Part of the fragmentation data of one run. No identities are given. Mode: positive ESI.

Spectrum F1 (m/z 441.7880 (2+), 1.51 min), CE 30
74.9983;65
92.1019;78
96.6384;77
102.7459;83
163.6865;76
204.2114;73
225.0138;76
297.4804;87
334.7278;100
407.5444;76

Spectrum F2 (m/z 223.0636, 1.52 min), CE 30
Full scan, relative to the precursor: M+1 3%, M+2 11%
97.1309;37
149.0234;100
223.0633;67

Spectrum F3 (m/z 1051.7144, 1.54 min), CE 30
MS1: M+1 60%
92.1011;61
92.1056;78
102.0917;66
105.8785;45
148.8105;47
1051.7126;100

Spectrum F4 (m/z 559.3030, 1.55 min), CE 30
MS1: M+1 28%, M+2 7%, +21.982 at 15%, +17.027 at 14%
52.9748;65
59.0612;98
61.9104;75
95.1093;83
97.9445;85
119.1469;81
154.1352;84
215.2505;100

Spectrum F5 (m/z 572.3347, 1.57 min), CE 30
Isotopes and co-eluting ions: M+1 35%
125.1071;14
184.0730;100
212.7703;12
347.7445;15

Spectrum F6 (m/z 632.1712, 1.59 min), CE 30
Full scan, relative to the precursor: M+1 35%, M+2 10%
66.9981;36
67.0193;29
244.2021;36
495.8246;42
516.2249;40
566.2545;35
573.1517;55
632.1685;100

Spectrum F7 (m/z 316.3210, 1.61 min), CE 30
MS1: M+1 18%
52.0214;5
67.0015;5
92.1051;6
159.0502;5
188.0458;5
227.1931;5
243.0471;6
256.2631;8
316.3198;100

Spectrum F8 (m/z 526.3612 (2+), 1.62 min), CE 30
75.1818;22
92.1043;46
102.0918;52
106.5661;23
135.0804;66
157.6606;25
162.4477;21
209.1171;100
251.1641;58
258.5423;21
283.0167;21
526.3568;33
544.5152;27
716.2281;24
905.5408;23

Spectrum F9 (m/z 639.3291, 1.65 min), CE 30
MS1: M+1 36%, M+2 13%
92.0998;42
92.1059;60
94.8770;27
150.0675;33
226.2119;38
316.2717;31
347.2731;38
550.7464;33
639.3260;100

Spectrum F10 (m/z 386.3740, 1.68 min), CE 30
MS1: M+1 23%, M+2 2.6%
82.0465;6
92.0296;6
92.1002;8
92.1052;18
328.3207;100

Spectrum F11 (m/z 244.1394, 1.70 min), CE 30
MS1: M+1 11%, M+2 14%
83.0105;3
92.1041;5
101.0087;26
119.0191;100
124.0243;7
137.0293;26
142.0348;60
160.0456;11
161.0658;71
179.0761;38
184.0817;5

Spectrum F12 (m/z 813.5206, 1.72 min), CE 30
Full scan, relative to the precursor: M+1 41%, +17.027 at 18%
70.0656;53
71.9310;29
84.0817;33
85.0777;33
92.1019;100
102.0915;47
123.0214;30
138.1278;58
152.1432;44
238.1856;34
284.1847;34
668.4458;43
750.5203;48

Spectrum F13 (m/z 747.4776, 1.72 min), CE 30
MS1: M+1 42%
59.0612;100
62.9115;10
64.0210;9
207.8167;12
599.5803;14
620.2028;12
742.6478;14

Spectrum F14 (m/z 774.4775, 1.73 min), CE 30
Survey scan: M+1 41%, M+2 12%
92.1025;100
175.0859;50
382.1510;53
452.7742;51
661.7749;61

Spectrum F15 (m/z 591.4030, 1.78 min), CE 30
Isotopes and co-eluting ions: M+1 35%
59.0613;100
92.1027;3

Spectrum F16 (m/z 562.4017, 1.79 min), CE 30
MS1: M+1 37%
63.0248;11
81.9939;12
88.1127;100
92.1040;15
219.1674;15
246.0722;14
268.2544;14

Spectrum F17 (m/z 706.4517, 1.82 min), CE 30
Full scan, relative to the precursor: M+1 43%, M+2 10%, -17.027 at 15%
83.0497;4
92.1051;6
163.1122;3
181.0497;5
184.0733;35
209.1169;22
219.1752;6
237.1120;100
259.1691;9
265.1799;4
293.1744;45
323.1855;7
379.2485;6
411.2335;5
512.5426;4
538.4749;3
559.2866;8
615.3491;15
671.4190;17

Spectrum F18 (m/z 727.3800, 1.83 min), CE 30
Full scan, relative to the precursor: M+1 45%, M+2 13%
52.9599;31
54.0625;39
92.1058;100
142.0307;37
189.0276;38
633.3116;50
727.3736;75

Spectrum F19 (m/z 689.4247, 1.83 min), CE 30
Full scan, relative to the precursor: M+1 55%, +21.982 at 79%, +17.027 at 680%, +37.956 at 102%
92.1028;84
93.0812;22
209.1176;66
219.1739;28
223.0603;27
237.1122;100
251.0248;24
293.1765;34
655.8269;23

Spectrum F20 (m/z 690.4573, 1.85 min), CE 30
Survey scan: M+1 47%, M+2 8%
83.0494;2
85.0290;8
92.1039;3
184.0730;4
203.1066;7
219.1745;3
221.1171;13
259.1690;100
259.1971;4
267.1216;7
323.1836;6
379.2450;2
387.7608;2
395.2433;4
543.2936;11
598.5191;2
599.3552;4

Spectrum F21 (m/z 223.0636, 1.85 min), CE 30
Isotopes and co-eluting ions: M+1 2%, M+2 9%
62.1940;30
85.5490;40
96.4607;31
149.0234;100
164.5673;38
219.4847;38
220.2778;35

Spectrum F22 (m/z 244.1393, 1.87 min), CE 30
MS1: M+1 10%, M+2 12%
75.8878;4
81.0887;3
92.1040;10
101.0086;34
119.0191;100
124.0249;4
126.0744;4
137.0292;24
142.0349;65
143.0558;6
160.0455;16
161.0657;94
179.0761;47
184.0822;6

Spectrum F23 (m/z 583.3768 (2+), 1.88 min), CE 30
102.7014;81
282.6926;84
285.1807;100
342.8001;83
461.6694;82
583.3723;81
765.5355;88
878.8086;81

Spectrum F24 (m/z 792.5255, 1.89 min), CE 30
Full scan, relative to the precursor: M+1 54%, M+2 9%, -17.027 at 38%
83.0499;53
92.0998;84
92.1053;100
158.9289;47
168.1654;48
219.1751;65
287.2249;57
287.7269;52
506.9657;57

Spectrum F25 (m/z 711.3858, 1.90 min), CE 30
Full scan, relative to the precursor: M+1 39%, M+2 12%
50.6952;61
55.2519;71
102.4247;87
104.7354;87
115.4593;84
211.3978;83
309.3678;100
662.7752;92

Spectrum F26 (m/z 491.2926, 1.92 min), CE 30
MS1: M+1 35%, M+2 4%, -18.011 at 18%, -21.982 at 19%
59.0612;100
92.1034;28
149.0960;30
210.8059;28
214.9203;28
288.7383;28
379.1674;35
429.4865;33

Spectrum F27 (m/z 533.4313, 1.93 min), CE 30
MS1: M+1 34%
59.0612;6
92.1036;9
178.0864;3
255.0609;2
267.1358;3
270.9625;3
489.4045;4
533.4311;100

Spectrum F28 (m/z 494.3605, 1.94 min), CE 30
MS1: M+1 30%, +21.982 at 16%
59.0611;53
86.0972;46
94.8911;27
104.1076;100
184.0736;39
240.0994;32
441.8058;35
494.3586;82

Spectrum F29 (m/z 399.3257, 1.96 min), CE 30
57.0708;27
59.0611;100
62.0125;24
101.0610;36
293.1946;32
308.3564;32
399.3222;78

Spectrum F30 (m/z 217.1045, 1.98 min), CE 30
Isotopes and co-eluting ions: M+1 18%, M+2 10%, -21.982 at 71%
50.1215;5
50.7971;5
51.2934;5
55.7729;5
57.8514;5
58.3261;5
73.3370;6
95.5586;7
126.4002;7
138.0503;6
194.0094;8
217.1047;100

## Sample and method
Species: Homo sapiens
MS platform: Thermo Q Exactive Orbitrap
Method: lipidomics, positive mode
Material: cultured CD34+-derived reticulocytes
Extract: MeOH:MeCN:H2O (5:3:2)
Title: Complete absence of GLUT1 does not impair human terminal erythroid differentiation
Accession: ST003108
